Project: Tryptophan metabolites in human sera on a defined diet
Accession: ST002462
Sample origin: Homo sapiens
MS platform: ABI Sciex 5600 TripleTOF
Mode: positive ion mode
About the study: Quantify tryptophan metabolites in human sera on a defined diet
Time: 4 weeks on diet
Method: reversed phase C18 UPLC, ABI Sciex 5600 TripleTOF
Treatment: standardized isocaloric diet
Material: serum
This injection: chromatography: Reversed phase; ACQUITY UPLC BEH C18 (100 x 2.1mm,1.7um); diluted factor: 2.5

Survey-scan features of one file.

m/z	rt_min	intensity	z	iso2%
219.924	5.60	6.1e1	-	-
202.129	5.60	5.2e1	-	-
180.084	5.60	4.6e1	-	-
144.996	5.60	4.1e1	-	-
84.087	5.60	3.4e1	-	-
149.073	5.64	2.6e2	-	-
201.093	5.64	1.7e2	-	-
87.950	5.64	1.4e2	-	-
217.883	5.64	1.3e2	-	-
384.346	5.64	1.2e2	-	-
241.911	5.64	1.1e2	-	-
125.998	5.64	1.1e2	-	-
107.057	5.64	1.1e2	-	-
116.984	5.64	1.0e2	-	-
258.915	5.64	9.8e1	-	-
213.946	5.64	9.4e1	-	-
185.208	5.64	9.3e1	-	-
151.936	5.64	8.5e1	-	-
143.948	5.64	4.1e1	-	-
131.942	5.64	3.9e1	-	-
187.078	5.68	1.0e2	-	-
195.141	5.68	8.0e1	-	-
72.086	5.68	6.6e1	-	-
68.998	5.68	5.5e1	-	-
97.072	5.68	4.9e1	-	-
99.088	5.68	3.9e1	-	-
140.082	5.71	4.4e2	-	-
186.129	5.71	3.4e2	-	-
156.981	5.71	3.4e2	-	-
267.152	5.71	3.1e2	-	-
371.143	5.71	2.1e2	-	-
358.245	5.71	2.0e2	-	-
149.107	5.71	2.0e2	-	-
137.109	5.71	1.8e2	-	-
153.069	5.71	1.7e2	-	-
262.887	5.71	1.7e2	-	-
195.120	5.71	1.7e2	-	-
171.097	5.71	1.6e2	-	-
141.082	5.71	1.5e2	-	-
156.118	5.71	1.2e2	-	-
